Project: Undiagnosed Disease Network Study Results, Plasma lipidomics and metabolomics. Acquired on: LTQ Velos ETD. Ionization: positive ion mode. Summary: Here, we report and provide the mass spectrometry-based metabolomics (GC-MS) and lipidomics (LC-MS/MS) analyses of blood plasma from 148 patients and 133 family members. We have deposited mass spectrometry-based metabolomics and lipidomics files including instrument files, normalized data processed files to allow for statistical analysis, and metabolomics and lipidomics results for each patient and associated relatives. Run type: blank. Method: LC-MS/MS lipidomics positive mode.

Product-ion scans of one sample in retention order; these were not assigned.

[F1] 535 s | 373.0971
132.0444: 5
150.9098: 5
256.0705: 7
268.0027: 6
268.9957: 40
279.7034: 7
281.9817: 7
283.2630: 100
284.2663: 39
285.0103: 13
286.0091: 11
287.0066: 66
297.1793: 6
311.9770: 6
325.9139: 6
357.0678: 96
361.8126: 7

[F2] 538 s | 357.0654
266.9980: 9
267.9986: 8
268.9957: 28
270.9731: 3
285.0094: 15
286.0097: 14
287.0064: 55
357.0670: 100

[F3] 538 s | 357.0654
209.0627: 12
235.2881: 5
265.2440: 5
267.0229: 18
268.0313: 13
268.9851: 100
269.9241: 13
270.9623: 11
283.1970: 10
285.0462: 12
286.0381: 14
286.9377: 25
297.0897: 6
299.1298: 10
325.1829: 8
339.3502: 23
340.3772: 6
341.0542: 45

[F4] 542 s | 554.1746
313.1717: 12
338.2551: 5
343.1005: 5
366.1615: 5
371.0911: 25
465.7458: 5
466.7766: 5
469.0504: 16
469.9380: 9
472.9906: 9
491.1742: 10
494.0739: 15
496.1359: 15
518.0829: 6
519.2503: 20
535.4590: 13
536.2993: 33
537.2924: 100

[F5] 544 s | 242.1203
99.0831: 10
106.0196: 14
107.9809: 9
123.0753: 8
139.0708: 7
142.1884: 14
154.1714: 15
164.1769: 8
164.9974: 15
169.1315: 28
182.1366: 20
183.0583: 28
195.1453: 12
196.2306: 7
200.0894: 10
206.1438: 9
224.1904: 100
225.0668: 26

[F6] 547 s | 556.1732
309.2746: 4
322.9382: 5
371.2057: 25
458.1429: 4
469.7986: 5
471.0334: 20
471.8912: 7
493.1212: 24
496.1985: 8
498.3589: 7
510.4154: 5
521.2285: 14
537.5773: 8
538.4849: 38
539.3477: 100
547.2134: 12

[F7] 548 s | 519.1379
255.0981: 5
280.8875: 42
299.0675: 6
383.0942: 7
415.0708: 6
429.0085: 30
431.2835: 6
433.9588: 5
434.7647: 6
441.3396: 4
459.3537: 14
461.2367: 9
477.0686: 5
483.3230: 8
500.4208: 20
501.3032: 56
502.9526: 100

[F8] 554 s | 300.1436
104.9328: 8
123.0247: 8
173.0992: 10
196.0812: 9
200.9305: 5
212.0979: 12
240.2704: 12
241.0656: 11
242.2400: 10
254.0769: 11
259.1648: 4
282.1233: 41
283.2143: 100

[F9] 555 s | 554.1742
151.9904: 5
234.2136: 8
236.1638: 5
313.1176: 8
371.1183: 11
383.9037: 8
406.4069: 7
469.0318: 20
470.0638: 7
480.3017: 6
494.0807: 17
494.9124: 9
496.2765: 18
519.3474: 21
525.7623: 7
535.6545: 16
536.3823: 55
537.3922: 100

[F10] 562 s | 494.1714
277.2643: 17
281.1613: 14
325.1474: 15
357.3563: 14
408.9090: 19
432.0003: 10
433.7002: 14
434.4903: 15
435.5323: 18
445.0971: 13
453.0875: 14
458.3540: 17
459.1942: 11
475.2290: 36
476.2923: 100
477.2646: 52
477.9886: 14
485.5550: 15

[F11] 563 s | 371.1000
149.0448: 6
266.9987: 59
268.9760: 4
281.0508: 10
285.0095: 100
299.0605: 7
355.0695: 82

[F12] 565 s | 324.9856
123.0720: 8
137.0744: 7
163.9283: 4
180.9546: 4
209.1448: 7
211.1307: 5
237.2155: 6
239.1506: 4
240.9697: 4
251.1755: 4
265.1567: 27
267.1994: 11
279.1044: 14
283.1156: 7
289.2882: 10
306.1728: 13
307.1982: 100
308.2562: 7

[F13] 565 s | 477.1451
109.1008: 5
123.0415: 5
128.9531: 7
135.0618: 9
142.9479: 28
164.9206: 21
197.0816: 5
255.1192: 6
261.2046: 4
271.1169: 4
301.6864: 5
357.1463: 100

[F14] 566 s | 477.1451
269.0331: 7
329.1810: 7
347.2569: 6
357.1803: 26
403.1477: 19
417.1413: 26
418.2562: 7
419.1552: 20
421.2076: 7
431.2688: 9
434.5150: 6
435.2728: 11
441.3394: 6
458.4655: 24
459.2273: 100
460.1443: 30
461.0836: 7
468.7559: 7

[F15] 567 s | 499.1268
414.0273: 5
415.0490: 4
439.2359: 5
480.3026: 5
481.2498: 9
482.2938: 100

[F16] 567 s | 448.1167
123.1170: 7
147.0651: 11
149.0450: 29
150.0431: 15
151.0410: 15
226.0409: 9
226.8846: 6
327.9814: 11
328.8332: 58
342.0188: 25
343.0140: 51
344.0154: 100
360.0275: 10
361.0257: 35
362.0255: 84
362.8040: 7
370.1909: 10
432.0889: 7

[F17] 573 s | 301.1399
213.1112: 6
240.2513: 100
245.1830: 7
255.3104: 5
283.2710: 6

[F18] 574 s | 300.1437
81.0879: 14
100.0962: 14
122.0604: 13
123.0129: 9
127.0538: 12
158.8116: 14
167.9775: 20
209.1505: 9
210.8800: 10
211.9491: 15
226.2378: 10
240.0994: 10
241.0446: 9
242.0358: 11
254.1497: 14
256.0369: 13
282.1383: 100
283.1203: 93

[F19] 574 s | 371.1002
149.0447: 5
266.9987: 58
281.0505: 10
285.0093: 100
299.0606: 7
339.0385: 5
355.0692: 85

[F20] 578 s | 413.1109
173.1284: 17
189.0837: 15
190.9776: 41
223.2039: 11
255.1843: 27
301.0809: 100
313.1614: 19
325.3057: 22
328.8709: 15
340.9670: 19
352.0490: 15
353.2107: 14
354.1405: 17
355.2956: 11
357.0937: 98
394.2949: 18
395.2928: 90
396.2766: 31

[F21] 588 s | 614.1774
209.0454: 5
223.1312: 9
355.0223: 15
371.1458: 18
415.1662: 32
429.0585: 7
529.0109: 19
530.1788: 7
551.3728: 5
553.4792: 5
554.9817: 4
556.3085: 4
577.0861: 6
579.1634: 9
584.4597: 7
596.2579: 24
597.3618: 100

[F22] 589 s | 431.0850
147.0655: 11
149.0447: 30
151.0415: 11
326.9853: 5
341.0172: 20
342.0176: 20
343.0150: 100
359.0281: 13
360.0287: 13
361.0256: 70
431.0858: 11

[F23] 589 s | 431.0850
340.9788: 16
342.0316: 15
343.0031: 100
360.9752: 12
415.0038: 7

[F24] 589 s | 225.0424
105.0332: 10
125.0710: 10
165.0902: 6
166.9571: 31
167.9937: 5
179.1491: 5
207.0333: 7
207.1489: 13
209.0287: 100
211.0076: 20

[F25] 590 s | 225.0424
165.0729: 7
179.1446: 7
183.2025: 5
197.1857: 5
207.0659: 37
208.9787: 100
210.9803: 13

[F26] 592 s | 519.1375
281.0517: 56
299.0137: 11
415.0335: 5
500.4855: 4
501.3600: 9
503.0096: 100

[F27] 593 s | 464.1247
171.1637: 19
239.1160: 22
327.9783: 11
328.9647: 16
379.0173: 12
379.9407: 10
391.1041: 11
404.3734: 13
405.1286: 10
406.1804: 14
417.0812: 17
418.1830: 13
428.3633: 12
429.0017: 12
445.3225: 57
446.2787: 100
447.1569: 64
455.7519: 26

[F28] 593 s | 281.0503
123.0778: 12
149.0281: 17
151.1024: 11
179.1775: 7
193.1409: 12
205.0692: 15
206.0716: 22
207.0928: 48
221.2216: 7
223.2546: 12
235.0477: 19
239.1815: 11
245.1810: 26
252.8554: 6
262.2735: 17
263.2659: 100
264.1684: 7
267.1353: 6

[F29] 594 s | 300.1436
98.9309: 9
123.1112: 11
128.0609: 8
164.1129: 14
168.0438: 18
169.9957: 8
204.1107: 19
214.9357: 15
240.0972: 33
240.9592: 11
254.2210: 25
255.1340: 8
258.1073: 18
265.1266: 8
280.3074: 10
282.2181: 67
283.2586: 100
284.0865: 47

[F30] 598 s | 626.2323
281.0078: 6
371.2121: 6
445.0318: 7
463.1385: 5
518.2046: 7
519.0784: 100
541.0726: 17
542.0103: 5
566.0596: 6
608.2675: 10
609.4119: 11

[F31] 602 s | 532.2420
346.2111: 25
371.2516: 59
387.2870: 14
395.8336: 17
400.2916: 16
401.9636: 16
444.2928: 13
447.3543: 17
468.9877: 13
472.5390: 53
473.3617: 12
474.2489: 21
486.6642: 13
491.2195: 34
494.2139: 22
513.4906: 20
514.4837: 96
515.3502: 100

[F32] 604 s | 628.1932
206.2457: 6
223.0639: 29
234.9799: 6
239.2274: 5
268.9235: 6
281.0497: 21
285.0074: 15
294.9352: 8
299.0626: 10
341.0175: 17
355.0690: 100
359.0287: 14
371.1019: 6
459.5379: 6

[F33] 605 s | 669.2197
297.2722: 28
351.1109: 32
357.2314: 44
373.3078: 59
385.1924: 30
411.2771: 45
419.3851: 43
446.9175: 48
486.9016: 49
495.1508: 28
521.2601: 54
533.3958: 59
569.4544: 100
571.5654: 38
583.5480: 48
606.1420: 35
612.0428: 30
652.1664: 64

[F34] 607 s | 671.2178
198.9922: 19
247.1063: 26
253.1962: 26
266.9271: 15
274.1246: 24
300.9943: 26
344.3137: 18
371.2128: 20
430.9940: 25
447.8737: 67
449.0428: 100
471.2703: 25
553.0403: 17
586.1703: 79
636.5358: 18
640.0709: 22
641.0177: 27
652.3939: 18

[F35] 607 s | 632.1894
209.1073: 18
223.1691: 45
224.1941: 25
225.1360: 38
226.0411: 11
227.0909: 13
357.0099: 16
359.2015: 18
371.1927: 32
372.2051: 25
373.0927: 100
374.1086: 67
375.0791: 94
447.0893: 36
449.1403: 46
596.4974: 23
597.1388: 83
614.8394: 19

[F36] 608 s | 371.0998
149.0445: 7
266.9985: 60
281.0506: 10
285.0092: 100
299.0615: 7
355.0693: 90

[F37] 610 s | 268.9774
190.9951: 50
192.9765: 57
198.9075: 52
224.7414: 63
252.9640: 100

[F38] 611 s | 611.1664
214.2025: 9
222.0807: 12
267.0598: 10
299.1333: 12
321.0049: 9
355.1454: 28
356.0786: 100
383.1245: 10
507.0960: 8
516.7509: 12
525.9866: 9
526.8622: 14
551.3516: 9
555.1533: 17
576.7026: 9
583.4277: 13
584.3774: 9
594.2502: 24

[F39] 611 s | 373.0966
266.9987: 16
267.9979: 7
268.9954: 54
283.0486: 8
285.0091: 19
286.0094: 16
287.0063: 92
301.0585: 7
357.0672: 100

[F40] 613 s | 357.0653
266.9846: 17
267.9103: 21
268.9326: 100
270.9276: 4
284.9185: 6
286.9628: 28
341.0921: 9

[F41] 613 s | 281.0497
113.0644: 8
151.1234: 9
155.0790: 4
197.1308: 10
205.1481: 8
207.1393: 20
216.1443: 7
221.2514: 14
235.2812: 18
239.1115: 18
255.1299: 35
263.2563: 100
265.0182: 8
267.1017: 23
267.8060: 5

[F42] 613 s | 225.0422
207.0305: 5
209.0287: 100
211.0078: 18

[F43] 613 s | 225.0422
208.9680: 100
210.9640: 9

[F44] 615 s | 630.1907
209.0080: 11
223.0377: 39
224.2816: 17
225.1274: 21
241.2950: 7
355.0542: 26
356.1490: 18
357.1300: 22
371.1200: 44
372.1764: 38
373.0993: 100
445.1458: 17
446.3668: 23
447.1476: 52
593.1140: 6
594.5992: 21
595.2372: 39
613.2914: 10

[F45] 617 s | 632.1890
207.2205: 9
209.1474: 9
223.1213: 34
225.1728: 41
226.1334: 10
357.2059: 19
359.0981: 9
371.1436: 11
372.1860: 33
373.1370: 98
374.1407: 52
375.1195: 56
447.0694: 19
448.1453: 23
449.1995: 35
596.1943: 14
597.1649: 100
613.6568: 17

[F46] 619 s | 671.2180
311.3884: 41
367.3782: 50
371.1201: 81
374.9763: 33
401.9186: 25
449.0420: 62
541.2911: 40
551.2331: 26
569.5134: 70
574.9570: 69
586.1147: 62
586.9417: 21
608.1061: 40
635.2740: 57
648.6418: 88
652.4704: 100
653.5474: 63
654.3271: 79

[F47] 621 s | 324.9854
97.0912: 8
109.1201: 8
123.0404: 8
195.1876: 8
207.1369: 7
237.1409: 18
250.9818: 9
252.9653: 23
263.1615: 17
264.9243: 18
267.0898: 18
279.1443: 17
282.1901: 8
284.8821: 10
306.1491: 11
307.1285: 100
308.1273: 11
309.0757: 8

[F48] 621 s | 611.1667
355.0504: 100
356.1207: 64
467.4153: 20
474.8029: 22
479.1751: 20
481.3187: 18
491.0626: 19
525.9207: 33
526.8872: 42
537.1927: 14
539.2233: 14
542.1032: 14
551.2568: 18
555.2420: 29
563.4507: 17
576.6154: 14
593.3351: 72
594.2422: 25

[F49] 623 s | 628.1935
206.9554: 10
222.9974: 40
224.9022: 7
355.0990: 31
371.0182: 100
388.9822: 5
444.9448: 40
592.4611: 7
593.1232: 29
609.9122: 5
610.7603: 5

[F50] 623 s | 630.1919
222.9467: 63
224.1963: 33
225.1289: 36
226.1135: 8
355.1103: 16
356.0480: 15
357.0593: 29
371.1159: 56
372.1437: 60
373.1582: 100
445.1365: 28
446.2997: 16
447.1617: 52
579.3084: 5
594.9818: 55
611.2983: 11
612.3860: 22
613.1531: 13

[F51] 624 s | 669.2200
331.2137: 16
357.1259: 28
364.0090: 19
448.9193: 12
532.9655: 47
533.5704: 17
549.2640: 30
551.2545: 13
579.1262: 14
584.0845: 100
587.3216: 12
606.0079: 17
609.2809: 23
611.3206: 23
633.1343: 15
639.5161: 12
650.5493: 19
651.4329: 45

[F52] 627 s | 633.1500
306.7767: 92
357.0938: 12
370.9132: 12
404.9730: 14
429.2060: 11
503.1771: 22
513.0771: 31
539.2072: 22
547.2812: 12
548.0968: 39
571.6324: 19
572.7114: 38
573.4139: 46
575.1034: 39
577.1882: 13
614.8356: 52
615.5140: 100
624.5849: 15

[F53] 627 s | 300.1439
112.9405: 5
123.0840: 8
129.0967: 5
135.0933: 5
156.1990: 5
166.8597: 3
167.9890: 5
190.2100: 4
195.1929: 4
241.7762: 4
245.2688: 4
259.3256: 8
267.8990: 4
276.9642: 3
282.2409: 20
283.2509: 61
284.1181: 7
300.1430: 100

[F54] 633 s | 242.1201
89.0282: 5
109.0407: 7
122.8661: 6
128.1655: 12
131.0773: 19
153.1108: 8
157.0291: 5
166.1769: 6
168.9614: 5
182.1405: 51
183.1086: 16
183.9226: 8
198.1922: 15
200.2122: 27
205.9978: 11
206.9072: 6
224.2057: 100
225.2463: 71

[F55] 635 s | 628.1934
206.8962: 9
222.9253: 30
225.0498: 4
354.9641: 23
370.9777: 100
415.3241: 8
444.9650: 54
543.0171: 14
553.1536: 4
593.0176: 32
610.1512: 19
611.2220: 22

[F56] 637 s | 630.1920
207.2032: 20
223.0241: 39
225.0482: 23
283.2087: 17
355.1315: 15
357.1077: 28
371.1653: 87
372.1336: 37
373.0733: 98
446.0037: 17
447.1457: 71
481.4845: 16
545.2271: 45
545.9728: 18
595.1547: 64
611.4003: 36
612.4986: 100
613.3969: 20

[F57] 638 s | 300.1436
84.0904: 8
114.1380: 11
116.0607: 10
138.1300: 8
175.1354: 5
212.0914: 23
215.0654: 28
216.0710: 10
237.1600: 12
240.0424: 6
242.8379: 7
247.1614: 13
265.2239: 6
269.2414: 16
282.1367: 87
283.1494: 100
284.7037: 11
285.9182: 9

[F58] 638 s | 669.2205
99.9805: 14
164.8980: 19
328.8327: 100
380.9496: 17
499.0789: 29
499.1326: 17
566.6956: 17
612.0031: 18

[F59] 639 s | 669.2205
251.0641: 15
272.0992: 18
311.3451: 25
328.8925: 31
357.0802: 53
373.0120: 15
407.1944: 21
483.3107: 17
584.0620: 100
584.9515: 32
609.0439: 33
609.7979: 15
611.2838: 28
633.2277: 25
650.4995: 25
651.1403: 79
652.0945: 21
660.2888: 21

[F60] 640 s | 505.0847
133.0859: 5
147.0656: 6
149.0448: 25
281.0521: 5
299.0609: 4
371.1589: 5
385.1773: 15
400.9837: 100
418.9944: 23
